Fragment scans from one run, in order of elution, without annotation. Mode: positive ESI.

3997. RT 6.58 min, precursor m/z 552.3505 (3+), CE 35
(173.455 84)
(173.464 100)
(176.448 18)
(177.112 68)
(184.143 19)
(197.863 18)
(221.138 35)
(227.416 17)
(243.150 31)
(454.960 17)
(535.456 49)
(984.057 21)
(1248.724 24)
(1490.998 19)

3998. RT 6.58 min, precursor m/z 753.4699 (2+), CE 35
(133.085 64)
(139.492 12)
(173.454 63)
(173.464 100)
(177.111 32)
(189.760 13)
(200.514 12)
(221.138 22)
(325.251 13)
(419.218 12)
(522.073 15)
(681.188 12)
(744.958 16)
(1064.653 13)

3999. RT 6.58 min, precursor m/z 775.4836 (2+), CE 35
(130.154 7)
(133.085 63)
(134.065 7)
(145.529 9)
(160.327 8)
(173.462 100)
(177.112 19)
(191.144 12)
(279.113 9)
(285.593 9)
(368.672 10)
(521.173 11)
(1133.569 11)
(1389.549 11)

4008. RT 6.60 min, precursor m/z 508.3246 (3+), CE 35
(133.085 83)
(173.454 31)
(173.463 100)
(177.111 20)
(221.137 21)
(283.174 15)
(400.901 14)
(405.053 13)
(454.698 14)
(491.430 56)
(701.461 13)
(761.983 13)
(1233.007 14)
(1453.258 16)

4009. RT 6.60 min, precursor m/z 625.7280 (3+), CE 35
(173.454 32)
(173.463 100)
(177.112 33)
(180.264 11)
(196.445 13)
(199.125 17)
(221.138 16)
(264.358 13)
(290.262 14)
(294.605 13)
(308.267 14)
(322.711 12)
(797.495 13)
(1629.002 17)

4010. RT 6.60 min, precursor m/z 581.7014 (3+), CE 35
(173.461 100)
(177.112 43)
(199.124 19)
(221.138 21)
(229.652 11)
(270.360 10)
(272.543 9)
(282.279 19)
(287.978 10)
(537.534 14)
(778.812 10)
(1031.629 10)
(1410.348 12)
(1744.206 12)

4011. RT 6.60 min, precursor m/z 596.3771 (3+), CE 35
(173.453 22)
(173.463 100)
(177.112 36)
(199.125 15)
(221.138 21)
(278.108 11)
(299.789 10)
(313.013 12)
(371.226 13)
(406.872 11)
(579.480 16)
(687.555 14)
(707.778 11)
(1200.358 14)

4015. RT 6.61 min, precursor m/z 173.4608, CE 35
(50.796 31)
(57.838 30)
(66.608 26)
(73.193 31)
(80.516 29)
(88.487 29)
(114.815 27)
(139.836 27)
(145.938 26)
(147.070 28)
(173.460 100)

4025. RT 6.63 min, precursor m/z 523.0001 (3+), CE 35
(133.085 100)
(173.455 27)
(173.464 37)
(177.112 64)
(199.124 21)
(221.137 37)
(243.151 23)
(274.286 14)
(416.723 16)
(445.890 19)
(516.130 14)
(855.514 15)
(980.265 17)
(1111.598 14)

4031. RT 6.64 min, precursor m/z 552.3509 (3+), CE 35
(167.949 13)
(173.454 49)
(173.464 100)
(177.111 86)
(199.125 28)
(221.138 48)
(230.358 16)
(243.150 24)
(413.855 15)
(441.061 19)
(535.456 29)
(582.984 18)

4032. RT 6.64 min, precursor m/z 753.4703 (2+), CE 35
(129.831 6)
(133.085 42)
(158.515 7)
(173.460 100)
(174.814 7)
(174.832 6)
(177.111 18)
(179.745 7)
(199.124 9)
(221.138 17)
(229.632 8)
(257.878 8)
(334.635 8)
(541.320 8)

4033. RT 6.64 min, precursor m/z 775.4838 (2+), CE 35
(133.085 30)
(173.458 100)
(177.111 19)
(185.464 9)
(212.655 8)
(219.512 8)
(221.136 10)
(576.511 8)
(590.847 8)
(916.560 9)
(929.800 10)
(929.904 8)
(936.880 10)
(1488.186 9)

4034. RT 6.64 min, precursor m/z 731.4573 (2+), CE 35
(133.085 100)
(147.344 24)
(147.352 44)
(147.362 30)
(147.371 28)
(173.456 17)
(173.463 26)
(177.111 56)
(221.138 32)
(280.631 18)
(362.205 17)
(425.917 20)
(448.236 22)
(922.409 18)

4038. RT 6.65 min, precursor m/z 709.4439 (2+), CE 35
(133.085 66)
(173.459 100)
(177.112 28)
(217.261 11)
(218.473 12)
(221.137 29)
(389.219 11)
(439.203 15)
(496.268 24)
(552.331 13)
(570.934 11)
(608.394 17)
(664.454 28)
(761.533 12)

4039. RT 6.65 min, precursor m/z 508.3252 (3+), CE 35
(133.086 100)
(173.461 26)
(177.112 45)
(221.138 25)
(264.049 14)
(305.699 16)
(320.950 16)
(491.432 45)
(529.412 15)
(594.690 15)
(959.565 16)
(1218.401 15)
(1448.891 17)
(1514.128 16)

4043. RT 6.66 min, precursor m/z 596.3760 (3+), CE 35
(173.454 27)
(173.463 100)
(177.111 42)
(221.138 28)
(243.777 13)
(307.251 13)
(579.481 24)
(585.686 14)
(605.199 15)
(801.283 13)
(1272.019 15)
(1361.263 14)
(1460.243 15)
(1753.916 19)

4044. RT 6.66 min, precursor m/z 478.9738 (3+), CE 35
(133.085 41)
(168.106 11)
(173.459 100)
(177.111 14)
(221.138 16)
(240.505 10)
(260.888 9)
(299.265 11)
(486.380 10)
(495.690 13)
(599.583 12)
(1002.471 10)
(1319.403 12)
(1377.035 11)

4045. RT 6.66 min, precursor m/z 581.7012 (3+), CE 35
(173.458 100)
(177.111 81)
(199.125 41)
(221.138 58)
(275.730 37)
(282.278 47)
(283.174 51)
(340.895 46)
(349.526 37)
(397.241 43)
(597.339 40)
(604.006 39)
(725.397 41)
(1475.781 61)

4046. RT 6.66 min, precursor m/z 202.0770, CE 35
(64.995 3)
(135.872 3)
(197.999 3)
(202.077 100)

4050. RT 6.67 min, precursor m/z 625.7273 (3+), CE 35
(173.461 100)
(177.111 13)
(221.137 10)
(265.164 9)
(298.494 8)
(304.930 8)
(354.333 7)
(356.664 7)
(389.150 8)
(777.740 8)
(1135.755 8)
(1263.327 8)
(1479.189 8)
(1605.892 9)

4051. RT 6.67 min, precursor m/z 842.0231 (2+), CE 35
(167.459 11)
(173.452 22)
(173.461 100)
(177.112 13)
(181.125 11)
(181.182 13)
(193.818 12)
(223.675 15)
(331.227 13)
(364.028 17)
(464.607 14)
(555.880 13)
(556.063 15)

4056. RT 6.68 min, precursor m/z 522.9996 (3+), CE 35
(133.085 45)
(142.019 8)
(161.626 7)
(165.939 7)
(173.460 100)
(177.111 23)
(199.125 17)
(221.138 26)
(459.922 9)
(460.762 9)
(505.873 9)
(1038.931 10)
(1288.623 9)
(1475.754 11)

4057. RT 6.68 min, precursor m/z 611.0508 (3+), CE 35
(147.345 67)
(147.353 72)
(147.361 80)
(147.370 52)
(147.377 43)
(173.456 45)
(173.463 61)
(175.325 46)
(177.111 100)
(221.137 72)
(399.896 46)
(479.717 51)
(588.724 47)
(672.991 49)

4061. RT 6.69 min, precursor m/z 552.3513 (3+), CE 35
(173.454 42)
(173.463 100)
(177.111 99)
(221.137 73)
(283.173 28)
(294.846 27)
(366.799 29)
(535.454 96)
(656.807 29)
(743.322 27)
(864.123 29)
(883.573 29)
(1591.926 34)
(1599.879 29)

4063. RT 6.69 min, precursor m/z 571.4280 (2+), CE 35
(133.085 100)
(134.088 21)
(147.333 22)
(147.341 29)
(147.351 23)
(147.360 35)
(147.370 23)
(173.457 42)
(173.464 32)
(177.112 52)
(395.602 26)
(428.261 24)
(563.417 26)
(804.528 22)

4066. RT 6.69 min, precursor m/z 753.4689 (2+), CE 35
(133.085 71)
(173.454 39)
(173.463 100)
(177.112 32)
(207.637 13)
(306.150 12)
(362.599 12)
(707.060 13)
(743.625 12)
(939.323 13)
(1007.576 13)
(1014.989 13)
(1338.860 14)
(1466.570 16)

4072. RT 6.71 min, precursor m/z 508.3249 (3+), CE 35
(133.085 100)
(173.457 23)
(177.112 47)
(221.138 31)
(227.965 18)
(243.150 19)
(252.166 18)
(261.923 20)
(323.690 21)
(463.461 22)
(491.430 53)
(548.381 19)
(765.760 20)
(1215.935 21)

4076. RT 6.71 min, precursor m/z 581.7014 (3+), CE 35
(168.060 8)
(173.459 100)
(177.111 34)
(190.251 9)
(199.125 17)
(221.137 15)
(282.277 11)
(318.203 10)
(339.317 9)
(350.578 9)
(408.089 11)
(1084.336 12)
(1248.671 13)
(1394.011 15)

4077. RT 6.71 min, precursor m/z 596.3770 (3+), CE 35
(173.457 100)
(177.111 89)
(197.186 23)
(221.138 33)
(238.575 21)
(256.274 23)
(317.131 22)
(579.482 97)
(665.610 25)
(989.140 28)
(1034.558 30)

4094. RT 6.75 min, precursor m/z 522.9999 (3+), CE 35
(133.085 47)
(173.457 100)
(173.466 18)
(177.112 26)
(182.537 10)
(199.125 14)
(221.138 12)
(224.597 11)
(243.150 10)
(330.843 12)
(331.846 14)
(334.922 13)
(436.178 10)
(552.846 13)

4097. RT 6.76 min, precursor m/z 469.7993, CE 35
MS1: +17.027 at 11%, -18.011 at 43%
(89.059 100)
(134.891 62)
(167.941 64)
(443.302 62)
(458.440 61)

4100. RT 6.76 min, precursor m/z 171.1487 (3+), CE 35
(72.080 66)
(76.443 32)
(78.399 34)
(116.508 31)
(127.123 52)
(134.171 31)
(173.128 78)
(173.456 100)
(173.465 62)
(178.933 37)
(274.855 31)
(377.164 33)
(461.747 37)
(472.824 36)

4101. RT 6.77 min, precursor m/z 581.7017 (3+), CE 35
(161.566 6)
(173.459 100)
(177.111 22)
(197.747 6)
(221.137 6)
(282.279 7)
(309.188 8)
(310.211 7)
(324.891 7)
(347.613 6)
(394.357 7)
(537.537 8)
(671.727 7)
(960.601 7)

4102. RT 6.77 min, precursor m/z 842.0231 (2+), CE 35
(147.341 54)
(147.349 51)
(147.358 100)
(147.366 70)
(147.383 40)
(173.460 84)
(177.111 37)
(211.665 35)
(307.659 35)
(470.272 36)
(563.798 41)
(842.030 46)
(1580.146 44)
(1672.774 46)

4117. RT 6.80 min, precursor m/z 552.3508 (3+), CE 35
(147.337 37)
(147.347 39)
(147.356 63)
(147.364 48)
(147.373 46)
(173.457 45)
(177.112 76)
(192.016 33)
(221.137 65)
(243.151 33)
(483.371 34)
(535.455 100)
(671.642 36)
(682.018 34)

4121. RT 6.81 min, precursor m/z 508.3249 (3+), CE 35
(133.085 64)
(145.349 13)
(173.457 100)
(173.466 26)
(177.111 41)
(221.138 23)
(297.734 13)
(344.113 14)
(372.540 14)
(491.431 28)
(670.764 15)
(870.034 16)
(992.140 16)
(1305.028 17)

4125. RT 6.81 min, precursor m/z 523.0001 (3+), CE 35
(132.254 11)
(133.085 64)
(173.453 22)
(173.462 100)
(177.111 41)
(178.704 13)
(196.817 12)
(699.195 13)
(746.016 13)
(774.190 12)
(906.482 14)
(1026.865 13)
(1130.572 14)
(1379.426 14)

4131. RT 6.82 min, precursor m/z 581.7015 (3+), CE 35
(173.454 21)
(173.463 100)
(177.111 21)
(221.138 17)
(280.654 12)
(282.278 14)
(537.528 11)
(558.481 12)
(653.444 12)
(694.456 11)
(826.750 11)
(887.522 12)
(1119.641 11)
(1488.040 14)

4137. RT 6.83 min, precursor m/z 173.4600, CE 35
(50.027 42)
(50.425 38)
(60.234 39)
(60.813 40)
(65.592 40)
(147.349 85)
(147.359 85)
(147.368 80)
(147.378 76)
(151.270 40)
(156.843 48)
(167.616 43)
(173.457 100)

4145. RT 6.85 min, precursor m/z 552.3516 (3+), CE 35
(173.457 100)
(177.111 30)
(179.266 10)
(221.138 23)
(254.428 11)
(255.144 9)
(283.174 14)
(310.171 11)
(339.924 13)
(357.386 10)
(454.498 11)
(535.456 32)
(932.631 12)
(1477.300 14)

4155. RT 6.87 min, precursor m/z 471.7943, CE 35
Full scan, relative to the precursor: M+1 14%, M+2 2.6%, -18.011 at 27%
(101.008 83)
(114.875 73)
(115.032 86)
(120.070 74)
(129.173 77)
(245.768 100)
(318.855 91)
(337.667 90)
(347.184 81)
(453.033 87)

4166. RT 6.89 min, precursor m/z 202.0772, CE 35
(52.673 3)
(66.666 3)
(76.251 3)
(87.448 3)
(107.249 3)
(114.644 3)
(120.440 3)
(130.846 3)
(157.736 3)
(173.455 6)
(173.464 7)
(183.526 3)
(186.514 3)
(202.077 100)

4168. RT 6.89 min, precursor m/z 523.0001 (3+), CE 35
(133.085 100)
(147.342 26)
(147.351 31)
(147.360 46)
(147.369 25)
(147.377 25)
(173.461 51)
(177.111 58)
(221.138 31)
(331.843 30)
(439.871 26)
(626.501 25)
(1030.296 27)
(1305.546 26)

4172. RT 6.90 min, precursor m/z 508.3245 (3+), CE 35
(133.085 100)
(173.462 78)
(181.968 15)
(199.508 16)
(221.137 19)
(237.024 16)
(316.400 19)
(402.523 18)
(457.671 17)
(483.253 19)
(491.432 44)
(602.093 18)
(630.808 21)
(1367.624 21)

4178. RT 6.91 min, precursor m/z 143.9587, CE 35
(57.934 63)
(79.024 24)
(92.858 23)
(98.096 41)
(116.971 100)
(118.127 24)

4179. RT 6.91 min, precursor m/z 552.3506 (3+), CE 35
(147.344 51)
(147.353 91)
(147.362 75)
(147.372 43)
(173.460 87)
(177.111 100)
(221.138 47)
(243.151 46)
(284.242 39)
(397.241 41)
(535.454 72)
(837.802 44)
(1415.700 43)
(1567.945 45)

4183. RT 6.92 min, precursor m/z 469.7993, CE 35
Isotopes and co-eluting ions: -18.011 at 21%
(70.065 100)
(89.059 87)
(143.058 81)
(156.166 78)
(274.809 91)

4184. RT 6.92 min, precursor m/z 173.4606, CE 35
(70.938 94)
(71.020 94)
(82.055 91)
(105.849 100)
(136.826 92)
(153.088 82)
(154.190 89)
(167.848 84)

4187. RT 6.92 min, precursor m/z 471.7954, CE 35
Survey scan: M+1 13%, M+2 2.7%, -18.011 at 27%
(79.956 89)
(105.037 85)
(198.887 86)
(241.724 87)
(260.793 93)
(261.108 100)
(265.099 92)
(269.226 82)
(379.658 81)
(386.842 98)

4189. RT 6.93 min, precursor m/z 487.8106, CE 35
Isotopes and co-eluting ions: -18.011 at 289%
(68.438 31)
(81.664 32)
(101.302 40)
(123.322 34)
(147.340 52)
(147.350 54)
(147.359 100)
(147.369 40)
(147.388 39)
(173.456 39)
(178.142 36)
(266.867 43)

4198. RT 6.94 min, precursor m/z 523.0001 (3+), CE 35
(133.085 45)
(173.454 44)
(173.463 100)
(177.111 35)
(221.138 18)
(243.150 23)
(248.377 11)
(330.143 13)
(346.619 13)
(370.813 13)
(751.317 13)
(849.782 14)
(850.832 14)
(1310.054 15)

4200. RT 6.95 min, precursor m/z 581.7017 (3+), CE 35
(147.350 41)
(147.358 69)
(147.367 36)
(147.375 48)
(148.150 30)
(173.458 90)
(177.112 73)
(283.175 48)
(310.001 35)
(415.774 39)
(537.532 100)
(1248.966 42)
(1491.521 41)
(1581.051 41)

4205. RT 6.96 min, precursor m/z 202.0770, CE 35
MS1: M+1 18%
(62.060 4)
(64.027 4)
(102.091 5)
(146.857 3)
(182.147 4)
(202.077 100)

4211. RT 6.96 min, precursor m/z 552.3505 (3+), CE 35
(147.346 61)
(147.355 88)
(147.365 60)
(147.373 53)
(173.456 53)
(173.463 60)
(177.111 100)
(285.665 43)
(535.456 74)
(562.782 45)
(580.339 47)
(718.028 42)
(1232.193 47)
(1635.079 43)

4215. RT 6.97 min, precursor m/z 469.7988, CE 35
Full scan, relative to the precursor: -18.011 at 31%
(68.996 51)
(70.065 80)
(74.977 83)
(89.059 100)
(106.898 63)
(167.069 81)
(238.983 56)
(276.108 70)
(307.062 58)
(457.686 68)

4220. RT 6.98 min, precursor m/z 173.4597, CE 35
(85.039 100)
(94.885 93)
(105.869 83)
(119.926 84)
(134.043 87)

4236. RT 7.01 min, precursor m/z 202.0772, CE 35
(66.097 3)
(98.071 3)
(102.091 4)
(202.077 100)

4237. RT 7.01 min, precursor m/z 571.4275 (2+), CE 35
(129.655 13)
(133.085 47)
(146.527 14)
(156.421 15)
(158.709 13)
(173.449 26)
(173.461 100)
(173.474 13)
(177.112 32)
(220.232 17)
(221.137 21)
(221.797 15)
(598.207 17)
(637.154 19)

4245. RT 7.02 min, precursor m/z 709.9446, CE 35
(81.895 14)
(89.060 100)
(133.086 55)
(177.112 27)
(182.883 16)
(418.696 18)
(470.529 16)
(604.766 15)
(659.314 18)
(664.456 21)
(669.013 16)

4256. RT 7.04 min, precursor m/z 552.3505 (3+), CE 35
(147.339 46)
(147.348 70)
(147.356 67)
(147.365 69)
(147.374 51)
(173.461 99)
(177.111 100)
(310.642 43)
(387.055 42)
(530.306 45)
(535.457 63)
(869.515 50)
(1111.142 44)
(1295.650 48)

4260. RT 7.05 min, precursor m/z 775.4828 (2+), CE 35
(133.085 100)
(173.462 65)
(173.820 43)
(177.112 46)
(201.297 45)
(221.137 51)
(291.300 48)
(353.197 41)
(367.380 42)
(546.525 42)
(597.048 53)
(637.086 44)
(845.629 48)
(956.200 49)

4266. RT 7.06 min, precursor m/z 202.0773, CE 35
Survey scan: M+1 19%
(73.910 3)
(102.091 5)
(121.007 3)
(172.961 3)
(202.077 100)

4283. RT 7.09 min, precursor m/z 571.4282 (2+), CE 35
(124.190 8)
(133.085 47)
(144.799 9)
(172.905 11)
(173.459 100)
(177.112 26)
(192.446 10)
(199.125 13)
(214.482 11)
(261.740 11)
(286.770 12)
(342.341 14)
(424.820 12)
(643.644 15)

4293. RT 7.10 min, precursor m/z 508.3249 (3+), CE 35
(133.085 56)
(173.454 46)
(173.464 100)
(177.112 25)
(221.137 30)
(261.736 19)
(273.050 19)
(291.407 19)
(363.881 18)
(394.504 19)
(491.429 30)
(617.126 20)
(727.129 19)
(1248.596 22)

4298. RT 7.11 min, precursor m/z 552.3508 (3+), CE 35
(149.625 12)
(173.458 100)
(177.111 28)
(199.124 11)
(221.138 22)
(221.300 12)
(283.175 15)
(324.045 13)
(528.956 12)
(535.456 35)
(612.324 16)
(859.778 14)
(1248.610 13)
(1310.632 12)

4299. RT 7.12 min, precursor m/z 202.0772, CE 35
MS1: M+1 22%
(54.041 3)
(60.985 3)
(99.057 3)
(102.091 3)
(143.835 3)
(148.980 3)
(153.998 3)
(192.865 3)
(199.808 3)
(202.077 100)

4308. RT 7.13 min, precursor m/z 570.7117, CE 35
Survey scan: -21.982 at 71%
(89.059 95)
(133.085 74)
(172.168 34)
(291.081 36)
(300.082 37)
(308.807 49)
(336.747 67)
(370.755 38)
(385.458 33)
(440.722 55)
(442.737 92)
(480.715 45)
(494.935 35)
(496.712 100)

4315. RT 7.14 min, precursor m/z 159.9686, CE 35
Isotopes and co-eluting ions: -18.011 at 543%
(53.019 85)
(93.942 92)
(113.955 100)
(118.031 100)

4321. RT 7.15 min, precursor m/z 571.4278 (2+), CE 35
(133.085 100)
(143.907 23)
(159.615 25)
(160.991 24)
(173.427 30)
(173.459 54)
(177.111 28)
(181.545 29)
(198.440 29)
(297.387 29)
(316.275 28)
(540.739 31)
(600.266 36)
(841.990 40)

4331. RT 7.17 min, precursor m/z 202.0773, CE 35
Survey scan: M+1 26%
(53.081 3)
(102.091 4)
(174.099 3)
(174.906 3)
(202.077 100)

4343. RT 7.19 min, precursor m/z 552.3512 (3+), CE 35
(141.491 33)
(154.773 41)
(173.458 65)
(177.111 45)
(195.737 43)
(200.973 45)
(221.136 57)
(232.626 40)
(237.416 48)
(283.175 58)
(397.316 47)
(506.436 45)
(535.454 100)
(1223.878 50)

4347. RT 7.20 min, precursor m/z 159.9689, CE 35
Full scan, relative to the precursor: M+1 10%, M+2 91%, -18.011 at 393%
(57.280 95)
(57.575 92)
(87.714 90)
(94.541 84)
(97.665 91)
(101.488 93)
(105.279 80)
(130.042 93)
(142.628 100)

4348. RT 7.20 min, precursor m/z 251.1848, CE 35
(59.049 100)
(98.984 57)
(110.841 22)
(169.058 20)
(193.228 18)

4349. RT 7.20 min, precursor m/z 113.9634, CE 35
(59.393 100)
(105.679 97)

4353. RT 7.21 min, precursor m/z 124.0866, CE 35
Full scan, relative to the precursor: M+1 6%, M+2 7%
(83.060 11)
(124.086 100)

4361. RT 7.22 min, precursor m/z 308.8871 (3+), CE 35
(147.338 37)
(147.347 34)
(147.357 47)
(147.367 33)
(173.456 29)
(173.463 54)
(174.489 24)
(223.471 27)
(257.876 100)
(283.964 27)
(312.329 30)
(370.481 28)
(756.056 29)
(893.974 29)

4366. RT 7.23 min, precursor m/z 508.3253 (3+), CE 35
(133.085 100)
(147.342 35)
(147.351 51)
(147.361 58)
(147.369 42)
(147.377 31)
(173.460 67)
(177.111 37)
(221.138 40)
(491.431 52)
(612.874 43)
(757.924 32)
(833.161 32)
(975.987 32)

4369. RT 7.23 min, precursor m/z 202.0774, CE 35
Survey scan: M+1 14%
(67.713 3)
(83.005 4)
(102.091 5)
(102.396 3)
(144.306 4)
(153.299 3)
(173.457 9)
(202.077 100)

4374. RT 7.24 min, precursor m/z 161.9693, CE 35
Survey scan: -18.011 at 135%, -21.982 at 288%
(64.003 96)
(138.992 86)
(157.102 100)
(157.949 95)

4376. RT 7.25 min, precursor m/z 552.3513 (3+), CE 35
(164.003 17)
(173.457 100)
(177.111 42)
(177.700 18)
(199.755 18)
(219.764 20)
(252.817 17)
(302.069 18)
(508.950 21)
(535.459 48)
(554.918 19)
(555.129 19)
(1130.169 23)
(1144.683 22)

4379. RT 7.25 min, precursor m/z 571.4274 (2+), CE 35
(133.085 53)
(145.707 11)
(147.105 11)
(162.274 11)
(173.454 43)
(173.463 100)
(177.111 20)
(187.019 11)
(250.625 11)
(287.755 11)
(372.518 14)
(377.110 13)
(392.423 13)
(428.762 15)

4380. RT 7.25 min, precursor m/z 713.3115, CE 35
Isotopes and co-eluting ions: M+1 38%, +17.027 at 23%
(89.060 13)
(133.086 7)
(136.076 100)
(223.109 15)
(259.096 6)
(281.116 7)
(308.125 6)
(312.158 7)
(341.767 6)
(429.216 17)
(447.227 15)
(457.211 20)
(475.218 10)
(532.244 20)

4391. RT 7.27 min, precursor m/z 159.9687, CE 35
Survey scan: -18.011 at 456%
(50.934 79)
(62.954 81)
(70.102 73)
(89.884 70)
(92.052 100)

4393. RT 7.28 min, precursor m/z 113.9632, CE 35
(50.748 78)
(53.479 78)
(61.294 73)
(61.579 100)

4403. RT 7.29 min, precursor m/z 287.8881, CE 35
(63.091 92)
(180.887 90)
(204.180 84)
(208.882 100)
(217.240 83)
(229.860 87)

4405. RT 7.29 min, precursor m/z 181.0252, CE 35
(62.929 19)
(72.982 11)
(107.849 11)
(111.968 15)
(116.972 16)
(121.076 10)
(121.083 12)
(121.149 10)
(122.961 16)
(139.988 100)
(140.990 14)
(153.166 11)

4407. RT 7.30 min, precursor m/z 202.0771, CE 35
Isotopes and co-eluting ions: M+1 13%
(53.023 3)
(67.903 4)
(129.069 3)
(202.077 100)

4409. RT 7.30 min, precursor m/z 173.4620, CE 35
(55.135 26)
(57.612 23)
(58.322 22)
(63.174 19)
(71.144 19)
(72.080 32)
(87.562 20)
(98.685 24)
(113.585 25)
(114.091 100)
(136.194 21)
(156.113 24)
(173.465 39)

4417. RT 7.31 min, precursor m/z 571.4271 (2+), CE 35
(133.085 100)
(147.354 69)
(147.365 56)
(147.373 51)
(148.761 32)
(152.711 33)
(173.457 75)
(173.465 47)
(177.112 54)
(215.019 44)
(264.894 33)
(270.683 35)
(342.368 39)
(934.115 44)

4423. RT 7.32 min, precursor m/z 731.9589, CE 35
(89.060 100)
(99.073 24)
(110.995 22)
(133.086 94)
(135.033 25)
(163.843 23)
(177.112 42)
(253.106 19)
(323.258 21)
(614.103 23)

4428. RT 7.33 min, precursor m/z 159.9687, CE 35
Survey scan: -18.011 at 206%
(53.223 66)
(54.653 54)
(60.573 64)
(66.392 69)
(84.827 69)
(92.052 100)
(92.383 64)
(99.845 62)
(101.059 88)
(112.673 62)
(118.199 59)
(134.610 63)
(146.595 61)

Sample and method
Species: Homo sapiens
MS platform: Obitrap ID-X Tribrid
Material: tibial bone
Decomposition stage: Fresh
Method: HILIC, positive ESI, metabolomics
Clinical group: deceased body donor
Time: 2-10 days (fresh, pre-placement)
Study: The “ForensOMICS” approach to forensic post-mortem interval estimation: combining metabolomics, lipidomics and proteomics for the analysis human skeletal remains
